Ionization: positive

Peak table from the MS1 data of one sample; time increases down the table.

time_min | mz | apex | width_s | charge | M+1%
8.78 | 434.654 | 5.5e1 | 3 | - | -
8.79 | 434.155 | 1.6e2 | 16 | 2 | 41
8.79 | 435.154 | 7.1e1 | 14 | 2 | 50
8.80 | 325.240 | 5.1e1 | 6 | - | -
8.83 | 140.990 | 1.2e2 | 9 | - | -
8.85 | 942.348 | 5.2e1 | 6 | 1 | 47
8.85 | 142.990 | 5.0e1 | 21 | - | -
8.87 | 635.257 | 1.0e2 | 12 | 1 | 56
8.89 | 942.337 | 4.6e1 | 16 | - | -
8.92 | 149.934 | 9.7e1 | 225 | - | -
8.94 | 182.961 | 6.6e1 | 13 | - | -
8.96 | 158.963 | 6.2e1 | 31 | - | -
9.00 | 112.016 | 1.7e2 | 10 | - | -
9.00 | 177.055 | 1.3e2 | 18 | - | -
9.00 | 434.151 | 9.0e1 | 7 | - | -
9.00 | 111.520 | 4.4e1 | 8 | - | -
9.01 | 289.294 | 7.5e1 | 8 | - | -
9.02 | 186.976 | 7.1e1 | 5 | - | -
9.02 | 625.304 | 4.4e1 | 11 | - | -
9.06 | 113.965 | 4.9e1 | 37 | - | -
9.07 | 149.024 | 1.0e2 | 17 | 1 | 13
9.07 | 140.996 | 7.4e1 | 5 | - | -
9.09 | 277.180 | 4.2e1 | 14 | - | -
9.12 | 962.352 | 4.2e1 | 11 | - | -
9.14 | 186.980 | 7.5e1 | 7 | - | -
9.14 | 483.171 | 7.3e1 | 16 | - | -
9.14 | 172.171 | 4.4e1 | 12 | - | -
9.17 | 114.959 | 4.4e1 | 41 | - | -
9.22 | 353.129 | 4.5e1 | 9 | 2 | 31
9.23 | 942.343 | 6.3e1 | 26 | 1 | 67
9.27 | 147.935 | 1.0e2 | 13 | - | -
9.28 | 289.292 | 7.5e1 | 16 | - | -
9.29 | 140.953 | 8.4e1 | 12 | - | -
9.30 | 182.963 | 6.9e1 | 49 | - | -
9.31 | 483.176 | 5.6e1 | 9 | - | -
9.31 | 243.887 | 5.1e1 | 9 | 1 | 26
9.33 | 316.285 | 5.4e1 | 7 | - | -
9.34 | 140.991 | 1.0e2 | 4 | - | -
9.34 | 621.270 | 4.9e1 | 5 | - | -
9.38 | 621.279 | 5.7e1 | 7 | - | -
9.39 | 635.256 | 9.6e1 | 34 | - | -
9.39 | 186.981 | 6.9e1 | 12 | - | -
9.40 | 145.957 | 7.8e1 | 7 | - | -
9.40 | 473.170 | 4.2e1 | 13 | - | -
9.41 | 140.952 | 7.7e1 | 12 | - | -
9.42 | 655.272 | 4.5e1 | 7 | - | -
9.43 | 158.964 | 5.7e1 | 8 | - | -
9.45 | 243.885 | 6.1e1 | 28 | - | -
9.46 | 137.966 | 6.7e1 | 63 | - | -
9.46 | 125.966 | 6.2e1 | 49 | - | -
9.46 | 114.961 | 4.1e1 | 11 | - | -
9.47 | 140.991 | 1.2e2 | 2 | - | -
9.48 | 186.981 | 6.8e1 | 12 | - | -
9.52 | 316.285 | 1.8e2 | 17 | - | -
9.53 | 158.963 | 5.3e1 | 46 | - | -
9.53 | 101.073 | 4.7e1 | 34 | - | -
9.53 | 142.989 | 4.4e1 | 18 | - | -
9.55 | 637.269 | 5.3e1 | 21 | - | -
9.56 | 140.954 | 7.8e1 | 10 | - | -
9.56 | 472.671 | 5.5e1 | 14 | - | -
9.57 | 154.970 | 5.4e1 | 4 | - | -
9.59 | 307.082 | 4.9e1 | 12 | - | -
9.61 | 465.179 | 8.9e1 | 4 | 2 | 53
9.65 | 481.665 | 5.2e1 | 13 | 2 | 59
9.66 | 125.968 | 5.2e1 | 8 | - | -
9.67 | 114.959 | 4.4e1 | 31 | - | -
9.67 | 623.283 | 1.5e2 | 27 | 1 | 27
9.68 | 481.165 | 6.7e1 | 8 | - | -
9.68 | 308.088 | 5.1e1 | 8 | - | -
9.68 | 158.967 | 4.7e1 | 8 | - | -
9.70 | 178.994 | 4.3e1 | 24 | - | -
9.71 | 928.365 | 1.4e2 | 24 | - | -
9.71 | 480.662 | 1.1e2 | 23 | - | -
9.71 | 308.092 | 6.5e1 | 28 | - | -
9.71 | 191.178 | 4.4e1 | 6 | - | -
9.72 | 209.190 | 2.0e2 | 28 | - | -
9.72 | 100.961 | 4.6e1 | 4 | - | -
9.74 | 929.368 | 7.8e1 | 23 | - | -
9.76 | 307.084 | 5.6e1 | 19 | - | -
9.77 | 465.676 | 7.4e1 | 25 | - | -
9.77 | 186.003 | 4.4e1 | 15 | - | -
9.78 | 111.520 | 5.0e1 | 14 | - | -
9.79 | 140.995 | 9.5e1 | 20 | - | -
9.80 | 133.976 | 6.7e1 | 7 | - | -
9.81 | 140.990 | 1.1e2 | 8 | - | -
9.82 | 140.954 | 6.1e1 | 24 | - | -
9.83 | 182.962 | 6.3e1 | 11 | - | -
9.83 | 297.087 | 4.2e1 | 4 | - | -
9.84 | 481.164 | 5.8e1 | 15 | 2 | 47
9.85 | 139.988 | 7.1e1 | 4 | - | -
9.85 | 142.991 | 5.0e1 | 10 | - | -
9.85 | 415.217 | 4.6e1 | 6 | - | -
9.86 | 113.966 | 4.4e1 | 13 | - | -
9.89 | 186.981 | 7.9e1 | 18 | - | -
9.93 | 318.301 | 1.8e2 | 29 | - | -
9.94 | 147.935 | 1.1e2 | 148 | - | -
9.95 | 319.304 | 4.9e1 | 14 | - | -
9.95 | 142.994 | 4.1e1 | 6 | - | -
9.96 | 154.968 | 5.8e1 | 27 | - | -
9.96 | 113.967 | 4.1e1 | 8 | - | -
9.98 | 140.995 | 9.0e1 | 14 | - | -
9.98 | 139.990 | 7.5e1 | 8 | - | -
10.00 | 297.245 | 4.8e1 | 7 | - | -
10.01 | 243.886 | 6.0e1 | 24 | - | -
10.01 | 153.129 | 4.5e1 | 41 | - | -
10.02 | 199.171 | 5.1e1 | 21 | - | -
10.02 | 338.239 | 4.2e1 | 3 | - | -
10.03 | 111.119 | 7.3e1 | 25 | - | -
10.03 | 367.144 | 7.2e1 | 11 | 2 | 31
10.04 | 346.296 | 7.0e1 | 21 | - | -
10.04 | 114.960 | 4.2e1 | 21 | - | -
10.05 | 177.058 | 5.6e1 | 8 | - | -
10.05 | 191.180 | 1.2e2 | 29 | - | -
10.05 | 353.211 | 8.6e1 | 16 | - | -
10.06 | 140.951 | 4.4e1 | 3 | - | -
10.08 | 337.236 | 1.8e2 | 25 | - | -
10.09 | 353.272 | 4.9e1 | 7 | - | -
10.11 | 125.967 | 5.1e1 | 42 | - | -
10.11 | 178.992 | 4.4e1 | 7 | - | -
10.11 | 930.366 | 4.1e1 | 17 | - | -
10.11 | 140.955 | 5.6e1 | 6 | - | -
10.11 | 297.243 | 4.8e1 | 5 | - | -
10.13 | 381.262 | 1.3e2 | 26 | - | -
10.14 | 135.118 | 9.4e1 | 29 | - | -
10.14 | 376.307 | 5.8e1 | 9 | - | -
10.14 | 254.220 | 5.2e1 | 10 | - | -
10.14 | 390.323 | 4.9e1 | 22 | - | -
10.15 | 397.234 | 5.9e1 | 5 | - | -
10.16 | 186.983 | 6.3e1 | 12 | - | -
10.17 | 154.969 | 6.6e1 | 128 | - | -
10.17 | 297.249 | 4.3e1 | 4 | - | -
10.18 | 142.992 | 4.3e1 | 13 | - | -
10.19 | 140.988 | 1.1e2 | 5 | - | -
10.19 | 140.951 | 5.2e1 | 8 | - | -
10.19 | 113.966 | 4.5e1 | 47 | - | -
10.21 | 243.884 | 6.8e1 | 9 | - | -
10.22 | 141.983 | 4.3e1 | 9 | - | -
10.22 | 519.329 | 7.7e1 | 7 | - | -
10.25 | 929.368 | 5.4e1 | 21 | - | -
10.26 | 353.212 | 6.8e1 | 3 | - | -
10.26 | 297.243 | 4.3e1 | 9 | - | -
10.27 | 254.219 | 5.1e1 | 8 | - | -
10.27 | 149.021 | 4.4e1 | 5 | - | -
10.28 | 213.149 | 1.8e2 | 26 | 1 | 15
10.28 | 181.123 | 1.6e2 | 26 | 1 | 19
10.28 | 928.366 | 9.2e1 | 21 | - | -
10.28 | 101.072 | 5.1e1 | 28 | - | -
10.29 | 307.083 | 4.7e1 | 17 | - | -
10.30 | 353.269 | 4.1e1 | 6 | - | -
10.31 | 376.305 | 5.1e1 | 13 | - | -
10.32 | 199.173 | 4.1e1 | 2 | - | -
10.33 | 304.265 | 6.3e1 | 18 | - | -
10.37 | 177.057 | 6.1e1 | 11 | - | -
10.38 | 381.259 | 1.0e2 | 10 | 1 | 39
10.38 | 139.989 | 7.5e1 | 38 | - | -
10.38 | 186.981 | 7.1e1 | 11 | - | -
10.38 | 111.520 | 4.1e1 | 9 | - | -
10.38 | 307.080 | 4.1e1 | 6 | - | -
10.40 | 367.146 | 5.1e1 | 13 | - | -
10.42 | 101.071 | 4.7e1 | 10 | - | -
10.43 | 114.960 | 4.1e1 | 19 | - | -
10.43 | 142.991 | 4.6e1 | 27 | - | -
10.44 | 316.321 | 7.2e1 | 19 | - | -
10.44 | 142.991 | 4.1e1 | 10 | - | -
10.45 | 492.274 | 5.1e1 | 19 | - | -
10.49 | 520.329 | 5.5e1 | 11 | - | -
10.49 | 158.968 | 4.5e1 | 8 | - | -
10.50 | 140.994 | 1.3e2 | 13 | - | -
10.55 | 520.320 | 4.8e1 | 5 | - | -
10.57 | 100.961 | 4.1e1 | 8 | - | -
10.58 | 137.966 | 5.7e1 | 55 | - | -
10.62 | 125.967 | 4.2e1 | 47 | - | -
10.62 | 354.281 | 4.2e1 | 6 | - | -
10.63 | 520.334 | 4.7e1 | 5 | - | -
10.65 | 623.274 | 5.3e1 | 9 | - | -
10.66 | 186.981 | 6.7e1 | 15 | - | -
10.66 | 111.521 | 4.8e1 | 10 | - | -
10.67 | 304.266 | 4.5e1 | 4 | - | -
10.71 | 621.275 | 8.1e1 | 5 | - | -
10.72 | 141.961 | 4.1e1 | 6 | - | -
10.75 | 138.981 | 1.5e2 | 500 | - | -
10.78 | 137.967 | 5.0e1 | 27 | - | -
10.81 | 177.056 | 5.8e1 | 42 | - | -
10.81 | 113.966 | 4.3e1 | 48 | - | -
10.82 | 149.934 | 1.1e2 | 129 | - | -
10.82 | 672.283 | 4.9e1 | 11 | - | -
10.83 | 149.025 | 5.5e1 | 116 | - | -
10.86 | 433.273 | 4.4e1 | 20 | - | -
10.87 | 407.254 | 6.0e1 | 10 | - | -
10.88 | 101.073 | 5.5e1 | 25 | - | -
10.97 | 339.291 | 8.7e1 | 50 | - | -
10.98 | 912.369 | 4.1e1 | 5 | - | -
11.00 | 140.953 | 5.6e1 | 52 | - | -
11.01 | 507.203 | 4.4e1 | 19 | - | -
11.02 | 142.988 | 4.2e1 | 7 | - | -
11.03 | 457.681 | 1.1e2 | 30 | - | -
11.04 | 433.277 | 4.4e1 | 8 | - | -
11.05 | 912.383 | 5.0e1 | 8 | 1 | 54
11.05 | 705.299 | 4.6e1 | 9 | - | -
11.07 | 674.308 | 4.4e1 | 5 | - | -
